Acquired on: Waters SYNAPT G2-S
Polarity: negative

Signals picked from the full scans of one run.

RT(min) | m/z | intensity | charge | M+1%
1.13 | 398.045 | 4.0e3 | 1 | 14
1.13 | 354.082 | 3.7e3 | 1 | 15
1.13 | 441.087 | 5.4e2 | - | -
1.15 | 304.103 | 2.2e3 | 1 | 14
1.15 | 351.099 | 8.6e2 | - | -
1.15 | 394.071 | 5.0e2 | - | -
1.17 | 134.047 | 6.7e2 | - | -
1.17 | 382.050 | 6.3e2 | - | -
1.19 | 200.057 | 3.9e3 | - | -
1.19 | 226.015 | 2.3e3 | - | -
1.19 | 89.024 | 2.0e3 | - | -
1.19 | 270.037 | 1.0e3 | - | -
1.19 | 279.038 | 9.5e2 | - | -
1.19 | 349.085 | 8.4e2 | - | -
1.19 | 396.138 | 7.1e2 | - | -
1.19 | 451.053 | 6.3e2 | - | -
1.19 | 140.036 | 6.1e2 | - | -
1.19 | 379.090 | 5.7e2 | - | -
1.19 | 258.043 | 5.1e2 | - | -
1.19 | 281.034 | 4.9e2 | - | -
1.20 | 429.071 | 1.7e3 | 1 | 23
1.20 | 110.025 | 1.3e3 | - | -
1.20 | 424.136 | 1.3e3 | - | -
1.20 | 468.099 | 1.0e3 | - | -
1.20 | 182.026 | 6.8e2 | - | -
1.20 | 374.158 | 5.9e2 | - | -
1.20 | 409.105 | 5.1e2 | - | -
1.22 | 292.080 | 4.8e3 | 1 | 14
1.22 | 306.096 | 9.2e2 | - | -
1.22 | 411.088 | 7.9e2 | - | -
1.22 | 483.143 | 7.2e2 | - | -
1.22 | 441.080 | 7.0e2 | - | -
1.22 | 318.060 | 6.8e2 | - | -
1.22 | 433.162 | 5.5e2 | - | -
1.22 | 530.117 | 5.4e2 | - | -
1.22 | 333.118 | 5.1e2 | - | -
1.24 | 248.054 | 4.0e3 | 1 | 16
1.24 | 427.086 | 3.8e3 | 1 | 27
1.24 | 119.050 | 3.4e3 | 1 | 11
1.24 | 421.078 | 2.9e3 | 1 | 22
1.24 | 238.026 | 2.7e3 | - | -
1.24 | 399.096 | 2.1e3 | - | -
1.24 | 608.159 | 2.0e3 | 1 | 27
1.24 | 331.091 | 1.7e3 | - | -
1.24 | 327.063 | 1.6e3 | - | -
1.24 | 470.129 | 1.4e3 | 1 | 25
1.24 | 300.024 | 1.3e3 | - | -
1.24 | 558.180 | 1.1e3 | - | -
1.24 | 546.154 | 1.1e3 | - | -
1.24 | 93.035 | 1.1e3 | - | -
1.24 | 395.114 | 1.0e3 | - | -
1.24 | 568.138 | 1.0e3 | - | -
1.24 | 240.022 | 8.9e2 | - | -
1.24 | 349.117 | 8.0e2 | - | -
1.24 | 443.061 | 8.0e2 | - | -
1.24 | 343.988 | 7.9e2 | - | -
1.24 | 321.107 | 6.6e2 | - | -
1.24 | 72.009 | 6.4e2 | - | -
1.24 | 136.077 | 6.4e2 | - | -
1.24 | 580.163 | 6.3e2 | - | -
1.24 | 525.060 | 6.1e2 | - | -
1.24 | 640.096 | 6.0e2 | - | -
1.24 | 548.190 | 5.7e2 | - | -
1.24 | 530.181 | 5.4e2 | - | -
1.24 | 463.063 | 5.0e2 | - | -
1.24 | 307.092 | 5.0e2 | - | -
1.25 | 486.219 | 3.9e3 | 1 | 27
1.25 | 496.174 | 1.6e3 | - | -
1.25 | 480.202 | 1.4e3 | 1 | 32
1.25 | 401.130 | 1.3e3 | - | -
1.25 | 224.023 | 1.1e3 | - | -
1.25 | 689.273 | 1.0e3 | 1 | 27
1.25 | 518.155 | 9.4e2 | - | -
1.25 | 465.184 | 9.2e2 | - | -
1.25 | 445.157 | 7.9e2 | - | -
1.25 | 423.111 | 7.6e2 | - | -
1.25 | 590.118 | 7.2e2 | - | -
1.25 | 633.279 | 6.1e2 | - | -
1.25 | 473.091 | 5.9e2 | - | -
1.27 | 355.125 | 1.9e3 | - | -
1.27 | 639.295 | 1.7e3 | 1 | 40
1.27 | 554.205 | 1.2e3 | - | -
1.27 | 508.202 | 1.0e3 | - | -
1.27 | 661.274 | 6.4e2 | - | -
1.27 | 147.068 | 5.8e2 | - | -
1.27 | 544.177 | 5.4e2 | - | -
1.29 | 283.128 | 3.6e3 | - | -
1.29 | 281.112 | 1.5e3 | - | -
1.29 | 301.120 | 1.1e3 | - | -
1.29 | 130.051 | 1.1e3 | - | -
1.29 | 288.108 | 5.1e2 | - | -
1.32 | 351.078 | 9.2e2 | - | -
1.32 | 299.104 | 8.2e2 | - | -
1.32 | 257.113 | 7.8e2 | - | -
1.32 | 395.177 | 7.0e2 | - | -
1.32 | 279.995 | 5.2e2 | - | -
1.33 | 277.084 | 1.7e3 | 1 | 21
1.33 | 431.226 | 1.4e3 | - | -
1.33 | 250.046 | 1.2e3 | - | -
1.33 | 605.290 | 7.6e2 | 1 | 44
1.33 | 271.127 | 7.0e2 | - | -
1.33 | 463.166 | 6.4e2 | - | -
1.33 | 425.095 | 4.9e2 | - | -
1.35 | 188.046 | 2.6e3 | 1 | 9
1.35 | 548.253 | 1.0e3 | 1 | 25
1.35 | 299.137 | 9.9e2 | - | -
1.35 | 403.122 | 8.2e2 | - | -
1.35 | 389.160 | 5.7e2 | - | -
1.35 | 353.076 | 5.1e2 | - | -
1.37 | 673.277 | 5.3e2 | - | -
1.39 | 476.093 | 7.9e2 | 1 | 36
1.39 | 267.108 | 6.6e2 | - | -
1.39 | 283.139 | 5.7e2 | - | -
1.39 | 562.185 | 5.5e2 | - | -
1.39 | 371.149 | 4.9e2 | - | -
1.40 | 256.117 | 2.7e3 | - | -
1.40 | 316.107 | 8.3e2 | - | -
1.40 | 578.180 | 5.8e2 | - | -
1.40 | 758.365 | 5.4e2 | - | -
1.40 | 562.270 | 5.3e2 | - | -
1.42 | 345.134 | 3.8e3 | - | -
1.42 | 804.362 | 1.5e3 | - | -
1.42 | 889.450 | 1.5e3 | 1 | 51
1.42 | 514.183 | 9.9e2 | - | -
1.42 | 957.437 | 9.4e2 | 1 | 45
1.42 | 701.330 | 6.2e2 | - | -
1.44 | 810.379 | 3.0e3 | 1 | 36
1.44 | 583.300 | 2.7e3 | 1 | 30
1.44 | 895.468 | 2.5e3 | 1 | 44
1.44 | 361.106 | 2.2e3 | - | -
1.44 | 736.375 | 2.0e3 | 1 | 44
1.44 | 651.287 | 1.8e3 | 1 | 31
1.44 | 599.271 | 1.5e3 | 1 | 37
1.44 | 725.291 | 1.4e3 | - | -
1.44 | 752.349 | 1.0e3 | 1 | 44
1.44 | 494.199 | 1.0e3 | 1 | 31
1.44 | 1048.543 | 9.9e2 | 1 | 54
1.44 | 905.421 | 8.3e2 | - | -
1.44 | 667.259 | 7.9e2 | - | -
1.44 | 1042.525 | 7.7e2 | 1 | 48
1.44 | 820.336 | 7.7e2 | 1 | 45
1.44 | 333.092 | 7.3e2 | - | -
1.44 | 719.274 | 7.3e2 | - | -
1.44 | 352.154 | 5.8e2 | - | -
1.44 | 351.120 | 5.8e2 | - | -
1.44 | 1195.602 | 5.1e2 | - | -
1.45 | 657.303 | 4.8e3 | 1 | 30
1.45 | 325.107 | 1.6e3 | - | -
1.45 | 315.100 | 1.2e3 | - | -
1.45 | 963.455 | 1.1e3 | 1 | 62
1.45 | 327.100 | 8.0e2 | - | -
1.45 | 1116.527 | 7.0e2 | 1 | 45
1.47 | 878.367 | 7.5e2 | - | -
1.47 | 335.105 | 6.8e2 | - | -
1.47 | 377.166 | 6.6e2 | - | -
1.47 | 805.365 | 5.2e2 | - | -
1.50 | 351.151 | 2.8e3 | - | -
1.50 | 327.154 | 9.2e2 | - | -
1.50 | 634.186 | 5.6e2 | 1 | 64
1.52 | 647.274 | 8.1e2 | - | -
1.52 | 346.137 | 7.4e2 | - | -
1.52 | 142.051 | 5.8e2 | - | -
1.52 | 298.128 | 5.6e2 | - | -
1.52 | 336.064 | 5.0e2 | - | -
1.52 | 1116.536 | 5.0e2 | 1 | 63
1.53 | 425.101 | 1.1e3 | - | -
1.53 | 295.128 | 9.3e2 | - | -
1.53 | 566.197 | 6.5e2 | - | -
1.53 | 530.242 | 6.3e2 | - | -
1.53 | 356.126 | 5.7e2 | - | -
1.55 | 415.206 | 4.1e3 | 1 | 19
1.55 | 135.031 | 4.1e3 | - | -
1.55 | 726.300 | 3.2e3 | 1 | 31
1.55 | 498.210 | 1.8e3 | - | -
1.55 | 710.209 | 1.1e3 | 1 | 30
1.55 | 567.207 | 9.7e2 | - | -
1.55 | 1032.448 | 9.7e2 | 1 | 48
1.55 | 568.281 | 9.1e2 | - | -
1.55 | 452.087 | 8.5e2 | - | -
1.55 | 350.145 | 7.5e2 | - | -
1.55 | 387.030 | 7.1e2 | - | -
1.55 | 873.358 | 6.4e2 | - | -
1.55 | 605.161 | 4.9e2 | - | -
1.57 | 573.225 | 4.2e3 | 1 | 24
1.57 | 335.061 | 3.1e3 | - | -
1.57 | 557.136 | 2.6e3 | 1 | 35
1.57 | 879.376 | 1.9e3 | - | -
1.57 | 488.136 | 1.8e3 | 1 | 25
1.57 | 794.288 | 1.4e3 | 1 | 27
1.57 | 325.031 | 1.4e3 | - | -
1.57 | 355.185 | 1.1e3 | - | -
1.57 | 552.193 | 9.7e2 | 1 | 35
1.57 | 720.281 | 7.4e2 | 1 | 44
1.57 | 947.361 | 7.0e2 | 1 | 58
1.57 | 236.055 | 6.4e2 | - | -
1.57 | 327.029 | 5.5e2 | - | -
1.57 | 625.125 | 5.4e2 | - | -
1.57 | 1026.435 | 4.9e2 | - | -
1.59 | 572.214 | 2.2e3 | - | -
1.59 | 641.212 | 1.9e3 | 1 | 34
